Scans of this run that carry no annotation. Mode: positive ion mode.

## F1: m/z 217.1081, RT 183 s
<pre>
155.0699 10000
173.1255 8276
199.1512 5181
130.1409 3162
142.0954 2321
200.1911 827
123.0294 526
159.1325 479
</pre>

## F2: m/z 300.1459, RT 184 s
<pre>
283.2558 10000
282.2004 6621
254.2449 6099
281.1534 2158
269.3258 1534
223.1742 1277
178.2187 1171
255.2235 1147
226.2753 873
225.2649 794
211.0515 775
265.2736 612
255.9378 553
86.0386 521
212.2086 490
67.0880 484
184.2164 406
133.0117 349
124.0304 296
215.0840 213
</pre>

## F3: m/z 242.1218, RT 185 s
<pre>
242.1216 10000
207.1385 198
203.9272 141
105.1385 133
228.8864 127
224.2015 125
199.0601 115
130.9754 106
</pre>

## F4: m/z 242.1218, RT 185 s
<pre>
225.2389 10000
196.1831 2876
184.0183 1514
206.2378 1417
182.1939 1067
201.1302 632
141.1609 606
150.1161 413
</pre>

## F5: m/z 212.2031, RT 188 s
<pre>
152.0112 10000
195.2469 3201
136.1138 2524
130.0799 2177
140.0893 1814
170.1691 1791
141.0905 1096
82.0873 696
</pre>

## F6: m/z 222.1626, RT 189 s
<pre>
222.1612 10000
204.1397 292
192.9348 178
193.8332 166
199.9013 161
121.0618 159
155.9541 146
</pre>

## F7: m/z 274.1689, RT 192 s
<pre>
257.3069 10000
242.2220 8130
256.2865 6001
172.0787 5361
250.8099 2532
244.1987 2278
230.2012 2008
200.1799 1744
143.0732 518
205.8266 456
239.0580 425
</pre>

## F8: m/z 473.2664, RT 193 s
<pre>
456.4462 10000
455.4955 9297
413.1521 8257
415.0999 4290
342.0035 3933
406.4814 3196
427.2646 3140
274.2398 2722
445.8558 2546
255.2597 2330
435.2982 2189
412.3074 2179
293.3371 1967
327.3100 1801
399.3340 1766
440.8847 1741
315.2753 1432
197.1893 1385
388.4292 1372
394.9467 1320
391.2215 1295
357.0947 1227
457.0940 1223
299.1157 1218
419.6761 1189
416.0727 1158
147.1098 1078
319.3530 1067
</pre>

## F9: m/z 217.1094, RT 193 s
<pre>
155.0332 10000
199.0829 6128
173.1843 3906
199.8116 909
182.1974 797
125.1152 762
103.0220 520
175.1081 503
158.1063 475
127.9239 331
143.0636 231
</pre>

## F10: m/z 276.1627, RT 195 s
<pre>
218.2286 10000
171.1797 2281
259.1797 1882
258.2706 1534
206.1780 1418
237.8515 1244
204.0903 1116
231.9329 826
217.2646 643
177.8555 609
</pre>

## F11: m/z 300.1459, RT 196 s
<pre>
283.3077 10000
254.2750 6304
140.1485 1464
272.3116 1381
244.2337 1164
227.0043 1037
271.2730 959
281.2412 881
241.2006 682
139.1256 672
258.2068 432
115.0168 417
226.2712 202
</pre>

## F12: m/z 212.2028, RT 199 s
<pre>
136.1525 10000
194.1825 7734
195.2303 6484
179.1048 5288
86.1168 4290
126.0810 4229
180.2162 3682
166.0814 2788
178.2085 2751
138.9680 1809
153.1422 939
123.0954 926
55.0420 294
</pre>

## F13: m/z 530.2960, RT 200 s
<pre>
513.3990 10000
156.1313 6121
209.1628 5699
495.4412 4677
512.2227 4393
445.0623 2785
503.6902 2373
473.2084 2261
158.1939 2002
397.2677 1943
255.2292 1623
446.1062 1621
311.1119 1497
486.3939 1486
134.8731 1156
492.2149 1120
173.0775 975
454.3705 975
459.4021 947
463.1277 936
484.1421 909
493.1656 819
197.1544 806
194.1852 793
431.5139 689
441.4274 672
282.2563 667
462.1582 660
</pre>

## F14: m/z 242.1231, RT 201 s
<pre>
242.1217 10000
235.8204 160
220.7536 159
207.1400 153
177.9430 144
142.8533 138
120.0792 136
</pre>

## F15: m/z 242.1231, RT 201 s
<pre>
225.2523 10000
207.0144 8843
224.2153 6250
156.1707 5117
182.1969 5088
199.9718 3982
155.1746 2778
125.1203 1277
164.0710 1193
195.0605 580
</pre>

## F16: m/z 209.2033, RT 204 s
<pre>
191.1432 10000
177.1823 6030
149.0489 3020
164.1846 2076
124.1508 1761
182.1398 809
150.0636 541
111.0064 491
113.1048 265
</pre>

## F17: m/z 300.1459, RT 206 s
<pre>
268.3107 10000
283.2082 5195
254.2628 3174
239.2262 997
247.2336 745
155.0671 688
167.1676 662
194.1627 611
222.0825 571
186.1880 451
109.1404 373
237.2614 304
</pre>

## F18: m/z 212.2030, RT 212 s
<pre>
136.1420 10000
194.1841 7783
178.2195 5664
152.0976 4102
126.0947 4065
156.1743 3792
140.1727 2671
182.0060 2566
138.1730 2090
176.1469 1296
</pre>

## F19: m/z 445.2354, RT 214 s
<pre>
428.9956 10000
363.0912 1832
427.5137 1573
426.4173 1049
404.8999 706
409.2745 578
384.7970 521
372.4282 513
382.2690 505
400.2385 488
401.7916 487
341.1954 463
417.1612 402
387.2577 384
429.8542 327
377.3669 284
265.2692 249
238.2154 231
277.1932 220
371.2635 214
267.2822 211
303.1578 210
241.0328 203
</pre>

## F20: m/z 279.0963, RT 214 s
<pre>
195.1456 10000
205.1257 9795
177.2121 5371
173.0753 4368
149.0461 3459
261.2420 3401
133.0718 2267
219.2019 2036
221.1339 1957
215.2417 1605
236.1342 1512
85.1141 829
222.2109 641
174.2168 507
201.1302 501
101.1258 459
165.1590 425
58.9898 373
247.2513 363
220.0275 361
181.1842 338
244.1999 308
260.1873 274
223.2629 230
196.8319 212
</pre>

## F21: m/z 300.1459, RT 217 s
<pre>
268.2977 10000
282.2333 8574
283.2567 6074
269.2540 2573
273.2068 2344
200.0710 1454
271.0780 1326
131.0943 1078
241.9144 906
263.3243 569
169.0877 485
226.2323 475
191.1922 472
127.0106 440
240.2651 341
</pre>

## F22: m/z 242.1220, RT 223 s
<pre>
225.2707 10000
224.2099 4165
182.0126 1714
222.9221 1565
161.1954 1331
189.2145 1248
98.8998 257
</pre>

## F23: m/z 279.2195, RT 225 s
<pre>
195.1238 10000
89.0547 4458
173.2214 3926
133.0237 3013
177.1229 2510
217.1850 867
129.0917 802
191.1756 465
151.0947 348
149.0570 285
205.1159 240
261.2900 221
</pre>

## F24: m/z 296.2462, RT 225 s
<pre>
279.2278 10000
278.2392 1965
167.0837 1906
208.0506 925
233.0237 461
218.1362 386
169.1545 373
252.1290 348
123.1470 316
238.2163 259
</pre>

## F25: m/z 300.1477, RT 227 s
<pre>
283.3374 10000
281.3299 5234
255.2899 3428
254.3130 2988
240.2945 2932
265.3289 2178
99.0642 1904
269.3314 1819
170.1713 1439
227.2864 1262
167.9427 1201
222.9365 729
149.1522 591
221.2004 557
172.1038 462
112.1251 436
230.9995 392
238.7429 389
151.1297 338
271.0869 256
189.1028 204
</pre>

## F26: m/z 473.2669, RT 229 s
<pre>
415.2197 10000
455.3378 7290
429.2863 5488
387.9789 4575
391.2123 4551
456.4143 3713
430.0898 3127
361.3272 3110
399.3518 2747
431.1605 2651
413.2286 2389
438.3375 1776
417.2668 1661
415.9497 1577
345.4109 1558
437.3748 1384
385.2628 1318
161.1955 1289
171.1383 1071
197.0622 1046
251.2095 1042
373.2219 934
405.0574 804
202.0996 801
315.2625 768
412.3527 757
446.3430 645
386.1506 637
</pre>

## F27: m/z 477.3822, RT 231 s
<pre>
460.3389 10000
459.2567 8540
394.9619 8262
403.2873 5391
417.3055 5093
433.0982 4141
419.2317 4116
173.0998 3862
418.1794 3408
441.8523 3159
251.2366 3123
403.9557 2732
477.3892 2373
405.2386 2194
370.2439 2156
420.0321 1542
165.0500 1267
112.0975 1074
373.4035 1018
128.9729 890
341.8441 873
379.0800 767
181.1241 640
235.0861 632
343.2772 554
136.1508 495
249.1164 459
437.3574 399
</pre>

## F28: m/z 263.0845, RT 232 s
<pre>
263.0823 10000
104.9926 4360
180.9784 316
196.9072 202
156.0296 168
169.8091 167
103.9695 164
195.9698 158
</pre>

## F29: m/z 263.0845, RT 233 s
<pre>
104.9942 10000
203.1635 4880
181.0368 3118
214.2742 2201
177.1843 1649
200.2044 1526
189.1575 1423
139.1065 869
</pre>

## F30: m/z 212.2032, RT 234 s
<pre>
152.1993 10000
148.1553 9360
194.2269 9219
126.1603 9106
179.1934 5928
138.1690 5547
175.9789 5044
150.0941 3611
136.1610 3333
139.1014 3315
153.0671 2467
82.0773 1903
195.1969 1627
</pre>

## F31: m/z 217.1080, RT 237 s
<pre>
173.0867 10000
155.1429 6489
199.1954 5601
129.0119 1345
111.0598 1191
147.1744 1140
109.0711 799
158.1145 415
176.0460 291
</pre>

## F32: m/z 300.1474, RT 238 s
<pre>
282.3060 10000
268.2751 9883
238.1984 5864
239.2395 3955
254.2826 2791
240.2213 2330
269.2913 1935
228.1689 1750
284.2319 1038
257.1524 861
258.9112 820
264.2542 612
198.1301 570
272.3259 533
156.0887 461
169.0692 460
137.0007 370
226.2807 352
205.1768 328
243.2162 249
</pre>

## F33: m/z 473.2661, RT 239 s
<pre>
455.2858 10000
415.3068 8330
456.1631 6455
413.0530 4126
388.3304 2527
209.1519 2245
391.1293 2225
399.3260 2152
413.9788 1840
172.8815 1740
253.1577 1727
266.1537 1693
313.1139 1554
343.2071 1356
403.4514 1257
341.4237 1171
396.9814 1132
429.4258 993
405.3805 953
217.1467 842
333.2939 672
337.1638 657
299.2134 428
</pre>

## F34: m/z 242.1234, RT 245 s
<pre>
225.1847 10000
224.2049 8896
200.2309 3562
160.0370 2383
168.1528 2263
142.0241 2222
141.1608 2020
156.9240 1482
138.1733 467
</pre>

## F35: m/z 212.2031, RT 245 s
<pre>
136.1287 10000
195.2070 7964
166.1324 6274
152.1178 3528
180.1863 1686
127.0553 684
95.0388 477
</pre>

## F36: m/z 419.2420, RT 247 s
<pre>
127.0925 10000
293.1381 6211
384.1614 5156
192.9786 4746
303.2747 3625
275.1024 3147
148.9183 2998
402.3416 2754
337.1102 2415
265.2646 1992
400.4570 1656
345.0922 1530
261.2079 1450
376.2004 1337
248.2533 1254
215.1857 1219
391.2559 1216
372.8595 1039
398.8900 1018
239.2461 975
359.3007 900
378.2350 837
208.8029 716
163.1348 493
</pre>

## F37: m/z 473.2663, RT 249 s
<pre>
415.1592 10000
455.3368 3237
391.1633 3235
299.2971 3140
416.0706 2423
349.2577 2133
440.9027 1941
199.0132 1927
383.3630 1791
373.2372 1687
412.4712 1664
428.9444 1584
303.2623 1445
237.2902 1238
371.3628 1138
357.2517 1024
361.7383 1003
456.2687 986
264.7632 985
385.2490 918
368.2794 894
365.7149 838
207.0414 829
124.0389 747
325.2478 730
432.2919 515
271.1729 512
267.1891 506
</pre>

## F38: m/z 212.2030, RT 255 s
<pre>
153.1673 10000
136.1352 7485
195.0721 5625
123.1584 5034
152.0853 4514
194.1864 4426
166.1940 3682
176.1776 1594
121.9992 797
99.0972 358
</pre>

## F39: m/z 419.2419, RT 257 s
<pre>
274.9518 10000
293.1972 7412
401.3590 7134
127.0753 6514
357.3902 3625
359.1851 2496
265.1458 2321
148.9445 1910
337.1678 1700
299.2623 1674
267.1235 1582
185.1747 1580
390.3583 1516
253.2557 1331
361.0102 1124
323.1906 1110
279.0110 1085
97.0716 1074
405.3989 1016
402.4333 1000
183.1462 998
289.2118 956
318.7006 928
218.8508 903
213.1122 802
197.0925 798
227.2653 751
326.9728 712
</pre>

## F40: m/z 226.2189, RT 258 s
<pre>
100.1187 10000
150.1988 6753
155.1817 3823
166.1658 2773
123.0877 2769
122.1193 2190
170.1981 2131
137.0905 1143
141.0466 934
140.1162 911
168.1438 723
</pre>

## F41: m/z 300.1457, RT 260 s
<pre>
282.2722 10000
283.2623 8325
239.2003 3938
225.1810 1971
227.2531 1892
281.1301 1787
269.3335 1550
254.2968 1245
256.1136 1075
271.3349 1069
200.1683 806
172.2223 800
198.1408 721
272.1868 651
226.1969 607
253.2569 375
212.0035 333
264.0943 301
181.1192 296
105.1093 281
</pre>

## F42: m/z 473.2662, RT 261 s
<pre>
456.2861 10000
455.3061 9268
391.1156 7231
415.2532 4233
261.1720 4158
253.2949 4138
432.4275 2874
281.1902 2386
266.8570 2257
413.4693 2190
357.1851 2131
361.3209 2072
103.0450 1919
446.8949 1887
437.0419 1774
321.2415 1692
353.1480 1603
303.9874 1592
405.1470 1494
438.1926 1465
311.1714 1422
403.4420 1281
140.0573 1139
276.8506 1116
360.2576 983
264.3333 959
329.1762 800
307.1767 793
</pre>

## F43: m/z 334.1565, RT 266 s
<pre>
316.1742 10000
274.0403 7383
317.2455 5977
292.2735 5962
249.1807 4326
266.9251 4048
306.2001 3733
183.1366 3408
275.8406 2944
257.0857 2886
315.3683 2649
91.9800 2079
246.2152 1583
149.1000 1161
291.2389 1080
288.1669 529
</pre>

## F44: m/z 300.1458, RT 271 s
<pre>
300.1455 10000
268.2658 309
239.2485 274
269.2674 147
238.2170 110
188.2090 109
239.2202 105
158.9934 75
262.7817 66
211.1705 63
133.8584 58
112.8428 58
</pre>

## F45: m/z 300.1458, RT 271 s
<pre>
283.2354 10000
282.2336 7563
269.2520 5020
135.0555 1796
193.0428 1603
118.0908 1439
139.0921 1343
271.7620 1284
243.8741 1076
173.1397 1000
104.0952 997
145.1721 938
283.9822 913
244.8301 846
241.1999 776
223.1217 677
270.2271 633
72.0409 533
273.2780 518
151.1006 335
179.1084 304
199.0990 250
</pre>

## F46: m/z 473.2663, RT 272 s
<pre>
456.1960 10000
391.2051 4092
441.4531 3994
442.3797 3523
355.1506 3391
317.8462 3367
315.2707 2974
357.2643 2822
309.2726 2766
413.3505 2642
432.2099 2610
326.2284 2321
437.5290 2250
343.1998 2057
454.4338 2019
327.7747 1576
175.1309 1420
340.1982 1365
329.0527 1186
111.1170 839
405.2047 681
415.7703 671
295.2442 644
383.2593 574
257.0826 522
374.3219 479
316.0944 464
371.1964 354
</pre>

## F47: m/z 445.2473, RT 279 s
<pre>
429.1669 10000
362.9923 3557
428.0581 3445
426.9938 1862
341.0777 1514
387.2543 1107
436.6510 689
385.1409 679
403.1928 651
392.8426 627
399.4386 550
415.1305 377
237.1720 357
165.0127 352
186.1226 314
365.2680 272
373.1544 271
326.3151 225
</pre>

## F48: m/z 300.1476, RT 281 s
<pre>
300.1458 10000
268.2661 313
120.8390 93
282.2780 78
129.0183 65
128.0430 63
137.0788 58
90.0136 56
</pre>

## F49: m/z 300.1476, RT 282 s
<pre>
282.3306 10000
283.3284 4988
155.1800 880
233.0858 854
240.1358 641
119.0161 442
258.1454 282
241.1637 282
199.1942 266
</pre>

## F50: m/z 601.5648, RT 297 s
<pre>
301.2034 10000
583.1100 1752
543.2029 1720
584.5441 1416
516.3082 1370
372.2339 1262
541.1706 1072
416.3647 1047
240.3022 688
513.5562 616
592.4050 598
517.2034 586
236.0929 584
559.3737 551
169.0920 501
519.9244 431
459.3566 401
257.2865 394
319.1503 376
245.1815 371
328.2810 356
251.1073 340
467.2170 340
391.0660 325
544.3077 283
201.1961 281
527.3170 281
331.1461 268
</pre>

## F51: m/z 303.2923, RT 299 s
<pre>
242.2395 10000
303.2917 4575
241.2365 3013
240.2331 1558
220.9708 424
</pre>

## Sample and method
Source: Homo sapiens
Acquired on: LTQ Orbitrap Velos
Preparation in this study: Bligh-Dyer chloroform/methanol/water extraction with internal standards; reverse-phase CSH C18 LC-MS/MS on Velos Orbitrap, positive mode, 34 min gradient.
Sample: strain: HEK293T; material: cells; treatment: viral protein orf7b plasmid; time: 48 h
Title: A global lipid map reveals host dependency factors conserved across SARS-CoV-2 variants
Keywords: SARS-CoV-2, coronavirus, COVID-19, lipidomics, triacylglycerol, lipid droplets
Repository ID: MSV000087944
